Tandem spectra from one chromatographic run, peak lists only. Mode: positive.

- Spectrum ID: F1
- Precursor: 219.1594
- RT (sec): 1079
69.069 [9.5]
77.036 [4.6]
79.055 [4.7]
81.070 [4.2]
91.055 [12.1]
93.072 [4.7]
105.071 [5.9]
107.084 [15.1]
109.105 [5.6]
115.052 [5.5]
117.070 [8.0]
119.083 [7.5]
121.064 [73.5]
122.071 [4.4]
133.101 [6.6]
135.080 [100.0]
136.083 [9.2]
145.102 [3.6]
$$$$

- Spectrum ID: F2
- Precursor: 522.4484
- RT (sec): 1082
135.139 [100.0]
413.178 [87.9]
$$$$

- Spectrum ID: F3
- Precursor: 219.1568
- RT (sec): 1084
69.072 [4.4]
79.056 [8.3]
85.060 [2.6]
91.053 [9.8]
93.074 [3.9]
103.058 [3.5]
105.070 [4.9]
107.084 [13.5]
115.052 [9.1]
117.071 [8.0]
119.096 [2.7]
121.064 [75.6]
122.068 [4.0]
133.066 [2.8]
135.081 [100.0]
136.078 [7.8]
159.124 [3.4]
177.122 [4.3]
$$$$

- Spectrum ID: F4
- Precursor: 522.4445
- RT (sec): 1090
100.112 [100.0]
184.076 [36.4]
189.164 [24.1]
203.174 [25.6]
318.274 [29.1]
320.288 [35.0]
$$$$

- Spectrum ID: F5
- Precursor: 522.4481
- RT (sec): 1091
100.108 [100.0]
104.102 [65.6]
163.107 [51.5]
189.167 [51.5]
205.191 [68.7]
314.310 [51.5]
320.291 [90.9]
409.368 [50.5]
$$$$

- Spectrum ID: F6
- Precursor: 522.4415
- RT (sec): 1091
86.100 [20.6]
100.113 [100.0]
111.110 [21.0]
135.114 [20.6]
184.074 [34.3]
189.163 [52.4]
215.185 [22.2]
320.295 [81.8]
320.374 [25.4]
321.297 [19.8]
$$$$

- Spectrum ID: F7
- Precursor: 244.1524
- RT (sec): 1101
129.087 [9.2]
158.107 [15.9]
173.118 [13.9]
174.123 [9.7]
184.098 [8.2]
186.094 [22.1]
200.105 [20.7]
201.117 [100.0]
202.115 [16.9]
$$$$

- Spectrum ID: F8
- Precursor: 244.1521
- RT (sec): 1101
158.094 [15.4]
172.076 [6.4]
173.117 [12.6]
186.094 [11.3]
187.088 [5.9]
200.103 [19.5]
201.116 [100.0]
202.118 [17.4]
$$$$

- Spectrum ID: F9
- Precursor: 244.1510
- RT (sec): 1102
102.093 [4.6]
147.112 [4.7]
158.099 [8.9]
173.119 [5.9]
186.094 [16.7]
200.107 [12.9]
201.113 [100.0]
202.117 [18.1]
$$$$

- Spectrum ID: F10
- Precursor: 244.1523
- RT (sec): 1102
99.048 [4.3]
158.047 [4.1]
158.091 [5.9]
161.092 [3.9]
173.121 [12.7]
186.090 [19.5]
200.101 [21.0]
201.115 [100.0]
202.120 [22.9]
$$$$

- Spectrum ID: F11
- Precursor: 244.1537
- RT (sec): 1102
144.085 [3.2]
158.100 [5.6]
172.070 [5.7]
172.097 [3.7]
173.120 [12.1]
186.089 [26.4]
187.097 [7.5]
200.106 [10.2]
201.113 [100.0]
202.121 [16.6]
$$$$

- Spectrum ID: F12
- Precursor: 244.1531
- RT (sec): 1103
158.096 [11.6]
172.075 [7.9]
172.135 [3.7]
173.117 [15.9]
174.124 [3.5]
186.091 [25.5]
187.093 [5.7]
200.105 [24.9]
201.114 [100.0]
202.118 [17.3]
$$$$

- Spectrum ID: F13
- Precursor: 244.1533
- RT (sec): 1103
144.083 [2.6]
158.100 [6.6]
160.082 [2.9]
160.129 [2.9]
172.084 [8.6]
173.081 [6.8]
173.117 [14.4]
174.121 [4.0]
186.091 [21.9]
200.108 [19.5]
201.114 [100.0]
202.119 [18.1]
$$$$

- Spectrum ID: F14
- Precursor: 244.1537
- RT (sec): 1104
158.100 [13.1]
159.110 [4.2]
172.077 [4.3]
173.082 [4.3]
173.119 [16.4]
174.118 [3.3]
186.094 [18.9]
187.097 [4.1]
200.104 [13.0]
201.114 [100.0]
202.119 [20.4]
203.114 [3.7]
$$$$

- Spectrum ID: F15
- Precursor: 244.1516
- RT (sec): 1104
158.098 [10.0]
172.076 [4.1]
173.118 [11.2]
186.091 [31.2]
187.092 [5.5]
200.106 [23.3]
201.115 [100.0]
202.119 [13.6]
229.947 [2.3]
$$$$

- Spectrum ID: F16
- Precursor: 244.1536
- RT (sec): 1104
145.089 [4.0]
158.098 [14.0]
173.079 [4.4]
173.116 [13.3]
174.088 [3.0]
174.121 [4.0]
181.188 [3.2]
186.091 [25.5]
187.090 [3.5]
200.104 [12.5]
201.114 [100.0]
202.118 [23.6]
$$$$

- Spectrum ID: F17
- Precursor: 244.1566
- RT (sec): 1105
141.049 [3.3]
144.077 [5.3]
145.083 [3.5]
158.093 [7.9]
172.077 [3.5]
173.113 [14.9]
174.132 [3.1]
186.092 [23.6]
187.100 [3.0]
200.110 [12.9]
201.115 [100.0]
202.116 [18.3]
$$$$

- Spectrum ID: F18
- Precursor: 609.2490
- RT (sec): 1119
574.399 [100.0]
$$$$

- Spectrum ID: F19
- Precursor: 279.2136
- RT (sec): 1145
67.054 [60.9]
69.069 [4.6]
79.054 [6.3]
81.070 [100.0]
82.074 [7.0]
83.085 [11.2]
93.068 [11.6]
95.086 [73.7]
97.098 [8.1]
107.084 [9.6]
109.101 [54.0]
119.084 [6.1]
123.115 [20.8]
127.127 [5.5]
133.105 [5.4]
137.093 [4.6]
137.130 [6.8]
147.110 [5.3]
$$$$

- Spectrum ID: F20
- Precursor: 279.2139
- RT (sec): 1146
67.055 [56.2]
68.057 [7.1]
69.068 [10.4]
79.054 [15.6]
81.070 [85.8]
82.072 [10.2]
95.085 [100.0]
96.086 [11.2]
107.087 [7.5]
109.101 [45.7]
110.102 [6.1]
119.086 [4.4]
121.101 [6.8]
123.117 [16.9]
131.087 [4.6]
133.101 [4.4]
137.130 [6.3]
181.149 [4.7]
$$$$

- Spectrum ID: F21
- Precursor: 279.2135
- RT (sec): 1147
65.039 [7.1]
67.055 [89.0]
69.071 [9.7]
79.055 [13.6]
81.070 [98.2]
82.070 [6.1]
91.059 [6.1]
93.070 [16.4]
95.084 [100.0]
96.091 [10.3]
107.087 [13.2]
109.101 [54.0]
121.098 [15.3]
123.116 [28.4]
131.087 [6.3]
163.115 [5.6]
173.136 [8.6]
179.140 [6.0]
$$$$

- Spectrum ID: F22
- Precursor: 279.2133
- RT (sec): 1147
67.054 [73.8]
68.056 [10.3]
69.071 [8.1]
79.059 [5.6]
81.069 [91.1]
82.076 [6.9]
91.050 [5.5]
93.070 [5.5]
95.084 [100.0]
96.088 [10.1]
107.086 [12.1]
109.102 [49.4]
119.082 [12.0]
121.103 [8.3]
123.115 [32.3]
135.111 [7.3]
137.129 [9.0]
147.116 [5.5]
$$$$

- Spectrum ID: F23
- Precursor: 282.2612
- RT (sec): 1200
67.054 [35.8]
69.069 [76.8]
71.084 [28.2]
81.069 [31.5]
83.085 [100.0]
86.060 [18.5]
93.071 [17.6]
95.085 [32.5]
97.065 [23.1]
97.101 [70.4]
100.075 [39.7]
107.086 [17.5]
109.099 [21.1]
111.080 [25.1]
111.121 [27.6]
114.092 [25.2]
128.106 [19.9]
135.121 [15.3]
$$$$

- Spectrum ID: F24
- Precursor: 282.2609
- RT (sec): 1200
67.053 [23.7]
69.070 [100.0]
71.085 [31.2]
79.054 [20.9]
81.069 [40.7]
83.085 [99.4]
85.100 [22.8]
86.061 [27.2]
93.069 [36.8]
95.084 [32.7]
97.067 [29.9]
97.100 [76.1]
100.075 [34.6]
107.087 [21.5]
109.100 [22.6]
111.116 [29.8]
114.088 [22.4]
121.103 [25.7]
$$$$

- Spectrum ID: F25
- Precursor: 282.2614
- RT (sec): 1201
67.055 [22.1]
69.069 [100.0]
71.085 [35.4]
79.055 [18.8]
81.069 [41.5]
83.085 [95.6]
85.100 [20.8]
86.062 [19.1]
95.085 [48.0]
97.065 [32.0]
97.102 [64.0]
100.075 [38.4]
107.085 [28.8]
109.102 [25.2]
111.081 [26.9]
114.091 [30.3]
121.100 [33.8]
135.118 [19.8]
$$$$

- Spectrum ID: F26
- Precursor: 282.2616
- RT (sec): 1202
69.069 [100.0]
71.086 [24.5]
81.069 [33.4]
83.085 [97.9]
86.062 [18.2]
93.071 [25.5]
95.085 [40.5]
97.063 [27.2]
97.102 [58.8]
100.076 [27.4]
107.085 [20.9]
109.100 [28.8]
111.079 [32.2]
111.116 [20.1]
114.090 [33.5]
121.102 [22.6]
128.106 [14.7]
135.115 [20.6]
$$$$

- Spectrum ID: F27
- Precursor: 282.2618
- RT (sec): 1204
67.054 [19.7]
69.069 [100.0]
71.085 [27.7]
81.070 [24.5]
83.086 [96.1]
86.060 [19.1]
93.070 [25.4]
95.084 [37.7]
97.065 [21.5]
97.102 [63.9]
100.075 [27.0]
107.086 [23.8]
109.102 [15.5]
111.080 [23.4]
111.116 [17.4]
114.091 [20.3]
121.101 [29.8]
135.118 [21.2]
$$$$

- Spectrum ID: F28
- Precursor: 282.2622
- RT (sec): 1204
67.052 [21.4]
69.070 [100.0]
71.085 [24.1]
81.071 [25.9]
83.085 [83.2]
85.099 [16.2]
86.059 [24.2]
93.069 [31.0]
95.088 [17.2]
97.064 [31.4]
97.102 [54.2]
100.077 [25.4]
107.084 [19.9]
109.100 [20.9]
111.080 [23.1]
111.115 [15.3]
114.091 [30.2]
121.105 [19.9]
$$$$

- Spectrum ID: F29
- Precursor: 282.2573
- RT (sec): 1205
69.070 [87.7]
71.085 [30.4]
81.070 [26.9]
83.085 [100.0]
85.101 [21.2]
86.062 [19.0]
93.068 [24.8]
95.086 [32.6]
97.065 [27.7]
97.100 [84.7]
100.075 [37.9]
107.086 [19.6]
109.101 [17.1]
111.076 [20.4]
111.119 [20.0]
114.091 [36.1]
121.101 [30.3]
125.095 [21.2]
$$$$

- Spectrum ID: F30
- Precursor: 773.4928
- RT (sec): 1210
121.121 [5.7]
175.168 [5.7]
241.186 [8.4]
259.207 [30.7]
261.231 [7.2]
262.217 [7.8]
333.231 [23.0]
335.261 [35.2]
336.255 [6.8]
339.216 [5.8]
385.225 [6.5]
387.298 [6.0]
394.268 [7.1]
593.406 [6.2]
593.555 [5.7]
611.464 [100.0]
612.448 [41.0]
613.466 [10.4]
$$$$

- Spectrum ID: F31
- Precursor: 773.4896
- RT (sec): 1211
241.186 [5.2]
241.238 [5.2]
259.204 [12.3]
261.218 [5.3]
333.240 [16.4]
333.289 [10.8]
334.227 [4.8]
335.255 [36.0]
336.318 [6.0]
565.672 [4.9]
593.449 [8.4]
611.459 [100.0]
612.467 [47.7]
612.549 [22.2]
701.470 [5.3]
719.572 [4.8]
755.629 [4.9]
756.539 [6.6]
$$$$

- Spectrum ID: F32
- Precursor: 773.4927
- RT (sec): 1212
107.080 [6.3]
161.135 [6.2]
241.190 [6.4]
259.203 [27.5]
261.220 [4.9]
333.231 [14.3]
335.259 [35.5]
336.274 [10.1]
393.312 [5.1]
593.477 [6.2]
609.505 [6.0]
611.467 [100.0]
612.472 [60.0]
613.469 [9.9]
623.476 [5.1]
653.470 [5.2]
702.459 [5.0]
737.486 [6.2]
$$$$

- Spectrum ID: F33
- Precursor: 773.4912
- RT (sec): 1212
81.067 [4.5]
147.118 [6.4]
159.118 [4.5]
161.133 [7.8]
184.091 [4.5]
241.198 [5.7]
259.204 [26.8]
333.240 [11.9]
335.250 [25.1]
336.258 [7.5]
337.272 [4.3]
593.448 [8.8]
611.469 [100.0]
612.457 [35.9]
613.478 [9.7]
719.500 [5.9]
737.487 [4.3]
755.538 [8.2]
$$$$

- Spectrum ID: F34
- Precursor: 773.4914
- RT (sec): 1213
121.109 [5.5]
145.098 [5.4]
241.198 [8.7]
259.206 [25.2]
260.210 [8.2]
261.219 [10.2]
333.241 [24.4]
334.245 [6.6]
335.260 [43.7]
336.263 [6.2]
421.253 [7.5]
593.437 [9.6]
611.463 [100.0]
611.709 [8.8]
612.469 [54.3]
613.465 [13.5]
755.489 [13.3]
756.524 [6.4]
$$$$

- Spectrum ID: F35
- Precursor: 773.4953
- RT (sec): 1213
135.118 [5.7]
161.132 [4.2]
171.130 [4.5]
173.127 [4.4]
241.209 [4.5]
243.210 [5.7]
259.210 [17.3]
333.246 [11.2]
335.258 [27.3]
335.336 [7.5]
336.263 [6.9]
593.452 [5.7]
611.463 [100.0]
612.473 [39.1]
613.482 [8.0]
701.499 [4.2]
737.504 [9.5]
755.520 [6.6]
$$$$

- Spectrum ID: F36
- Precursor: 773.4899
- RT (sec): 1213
109.100 [4.3]
161.130 [5.4]
241.188 [8.3]
259.208 [15.8]
261.215 [6.7]
301.237 [4.8]
333.242 [12.0]
335.259 [31.2]
336.264 [6.7]
403.243 [5.8]
501.414 [4.5]
611.468 [100.0]
612.470 [31.4]
613.500 [7.1]
614.468 [4.7]
738.488 [4.5]
755.516 [4.4]
756.524 [7.1]
$$$$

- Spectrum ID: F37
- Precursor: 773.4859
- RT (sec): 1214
135.118 [5.5]
147.113 [12.0]
189.160 [5.4]
259.205 [31.6]
260.215 [8.7]
313.245 [5.0]
333.240 [15.5]
334.232 [8.2]
335.260 [26.2]
336.257 [7.4]
519.386 [6.4]
611.463 [100.0]
612.461 [52.0]
613.471 [11.2]
719.442 [6.7]
737.501 [5.7]
755.494 [5.7]
756.608 [5.7]
$$$$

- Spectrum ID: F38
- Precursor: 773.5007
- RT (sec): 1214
135.113 [4.7]
175.114 [4.1]
215.178 [4.5]
231.208 [5.1]
241.199 [4.1]
255.201 [6.5]
259.208 [15.9]
260.204 [4.5]
333.241 [15.7]
335.258 [22.0]
336.261 [14.3]
337.264 [4.8]
593.439 [6.5]
611.464 [100.0]
612.462 [33.7]
612.573 [14.7]
613.458 [11.2]
755.544 [4.3]
$$$$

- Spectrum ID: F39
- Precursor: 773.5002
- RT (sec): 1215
135.116 [5.3]
241.202 [5.5]
259.203 [23.4]
261.225 [10.1]
333.250 [20.1]
334.254 [5.9]
335.258 [26.1]
336.260 [11.4]
421.263 [7.1]
611.468 [100.0]
612.466 [45.9]
613.485 [12.1]
689.490 [5.9]
719.451 [5.3]
737.512 [5.8]
755.536 [7.2]
756.568 [6.2]
773.508 [17.8]
$$$$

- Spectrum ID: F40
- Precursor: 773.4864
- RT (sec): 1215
123.116 [6.4]
147.119 [7.4]
161.135 [6.2]
184.069 [5.6]
241.195 [6.0]
257.191 [6.1]
259.201 [32.6]
260.207 [7.0]
333.248 [11.4]
335.252 [28.7]
336.257 [9.0]
610.433 [5.6]
611.462 [100.0]
612.463 [41.5]
613.460 [7.5]
613.590 [6.4]
701.468 [7.7]
756.534 [6.0]
$$$$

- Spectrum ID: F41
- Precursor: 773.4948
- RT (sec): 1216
159.117 [4.5]
241.195 [5.8]
259.204 [15.7]
260.215 [5.2]
261.221 [6.2]
333.241 [9.9]
334.249 [5.3]
335.254 [25.6]
403.237 [5.5]
475.343 [4.8]
593.464 [5.4]
611.466 [100.0]
612.466 [38.2]
612.629 [4.8]
613.454 [9.4]
701.453 [5.8]
737.483 [4.5]
756.498 [6.4]
$$$$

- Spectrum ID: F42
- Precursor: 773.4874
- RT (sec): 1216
135.120 [4.8]
149.128 [5.3]
175.145 [5.7]
259.208 [20.6]
259.250 [7.0]
261.250 [4.8]
333.239 [18.5]
334.290 [5.2]
335.259 [30.4]
337.269 [6.7]
593.455 [7.0]
611.459 [100.0]
612.466 [52.6]
613.472 [9.4]
613.556 [6.3]
719.472 [6.5]
755.497 [8.5]
756.530 [6.5]
$$$$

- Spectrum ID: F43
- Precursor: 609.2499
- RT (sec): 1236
531.568 [32.5]
591.274 [100.0]
592.278 [35.1]
$$$$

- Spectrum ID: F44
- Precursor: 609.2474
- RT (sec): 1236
591.276 [100.0]
592.260 [29.7]
593.286 [22.4]
$$$$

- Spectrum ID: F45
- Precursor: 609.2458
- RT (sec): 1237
175.130 [22.1]
455.324 [18.2]
493.840 [21.1]
522.797 [20.0]
559.250 [17.5]
591.253 [100.0]
591.407 [23.2]
592.260 [68.8]
$$$$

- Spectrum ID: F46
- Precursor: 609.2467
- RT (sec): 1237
515.248 [14.0]
531.271 [18.2]
541.255 [9.7]
591.257 [100.0]
592.261 [22.6]
592.354 [11.2]
593.237 [9.7]
593.304 [11.0]
$$$$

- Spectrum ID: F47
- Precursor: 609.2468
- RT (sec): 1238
460.795 [5.7]
515.184 [6.1]
531.230 [15.8]
532.227 [6.8]
549.244 [6.1]
550.216 [8.8]
550.324 [6.7]
559.221 [14.4]
560.284 [11.8]
577.220 [7.4]
578.242 [5.7]
591.256 [100.0]
592.249 [39.5]
593.272 [10.2]
$$$$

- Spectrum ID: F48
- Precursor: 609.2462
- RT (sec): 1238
476.260 [4.9]
531.240 [12.3]
549.241 [7.7]
549.317 [6.6]
550.260 [11.2]
559.213 [11.9]
591.256 [100.0]
591.479 [5.7]
592.255 [38.2]
593.253 [6.7]
$$$$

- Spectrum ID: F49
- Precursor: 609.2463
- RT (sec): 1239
531.241 [15.2]
531.298 [9.1]
550.248 [9.5]
559.242 [9.0]
559.309 [4.6]
560.234 [8.2]
577.260 [5.9]
591.260 [100.0]
592.254 [41.8]
593.261 [9.3]
$$$$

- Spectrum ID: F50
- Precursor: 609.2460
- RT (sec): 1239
426.385 [8.2]
521.273 [3.8]
531.246 [9.9]
532.241 [5.4]
549.230 [5.3]
550.250 [3.6]
559.240 [9.9]
560.220 [3.2]
577.229 [4.0]
591.252 [100.0]
591.491 [3.5]
592.269 [23.7]
593.270 [3.3]
$$$$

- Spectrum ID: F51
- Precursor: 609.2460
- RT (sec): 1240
531.236 [15.9]
532.253 [5.3]
550.277 [6.3]
559.238 [16.7]
577.288 [4.9]
591.261 [100.0]
592.260 [46.4]
593.261 [9.0]
$$$$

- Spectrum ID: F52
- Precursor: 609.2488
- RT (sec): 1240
531.221 [10.1]
549.228 [5.7]
549.303 [6.9]
550.266 [5.7]
559.232 [8.0]
578.353 [4.5]
591.255 [100.0]
592.260 [29.5]
592.391 [9.6]
593.235 [4.7]
593.304 [4.3]
$$$$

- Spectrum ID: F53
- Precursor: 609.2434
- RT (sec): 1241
401.301 [5.2]
477.255 [7.4]
485.310 [5.3]
486.176 [9.0]
494.341 [6.9]
531.244 [15.8]
534.262 [4.9]
549.236 [5.2]
553.568 [5.3]
559.213 [12.9]
560.260 [5.6]
577.237 [4.9]
578.272 [4.8]
591.259 [100.0]
592.252 [46.0]
594.057 [6.4]
$$$$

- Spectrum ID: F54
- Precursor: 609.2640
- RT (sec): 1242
67.060 [1.2]
531.286 [0.9]
532.237 [0.9]
549.227 [1.4]
549.308 [0.9]
559.230 [0.9]
559.321 [0.9]
577.230 [2.0]
591.252 [11.7]
592.267 [4.2]
593.260 [1.1]
609.267 [100.0]
$$$$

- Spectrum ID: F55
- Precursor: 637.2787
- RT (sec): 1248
133.140 [6.5]
337.025 [5.8]
393.098 [6.1]
525.168 [17.7]
525.251 [6.5]
526.171 [6.6]
581.241 [100.0]
582.238 [32.5]
582.511 [5.6]
$$$$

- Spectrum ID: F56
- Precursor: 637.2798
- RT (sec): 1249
393.095 [6.1]
525.176 [11.8]
581.237 [100.0]
582.248 [35.7]
583.265 [5.7]
$$$$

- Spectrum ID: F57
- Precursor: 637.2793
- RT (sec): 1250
275.759 [3.8]
337.017 [8.7]
340.326 [4.1]
393.088 [8.4]
463.338 [4.1]
525.172 [7.9]
581.234 [100.0]
581.394 [10.7]
582.242 [26.4]
583.246 [10.8]
$$$$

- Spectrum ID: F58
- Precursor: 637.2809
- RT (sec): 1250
261.003 [3.6]
337.054 [4.1]
393.087 [5.1]
525.167 [12.3]
526.204 [3.9]
581.241 [100.0]
581.457 [7.2]
581.567 [3.9]
582.240 [27.2]
583.236 [5.6]
$$$$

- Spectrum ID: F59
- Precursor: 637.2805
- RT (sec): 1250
339.216 [4.0]
393.088 [5.5]
525.187 [10.6]
526.184 [3.4]
581.233 [100.0]
582.237 [28.1]
583.275 [7.6]
$$$$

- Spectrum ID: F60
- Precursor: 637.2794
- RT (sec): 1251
289.184 [5.2]
393.071 [5.6]
525.167 [10.5]
525.344 [5.2]
581.241 [100.0]
582.234 [38.9]
584.282 [5.0]
$$$$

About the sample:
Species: Eremophila calcicola
Instrument: micrOTOF-Q II
Material: leaf extract
Setting: eremean
Phylogenetic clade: h14
Dataset: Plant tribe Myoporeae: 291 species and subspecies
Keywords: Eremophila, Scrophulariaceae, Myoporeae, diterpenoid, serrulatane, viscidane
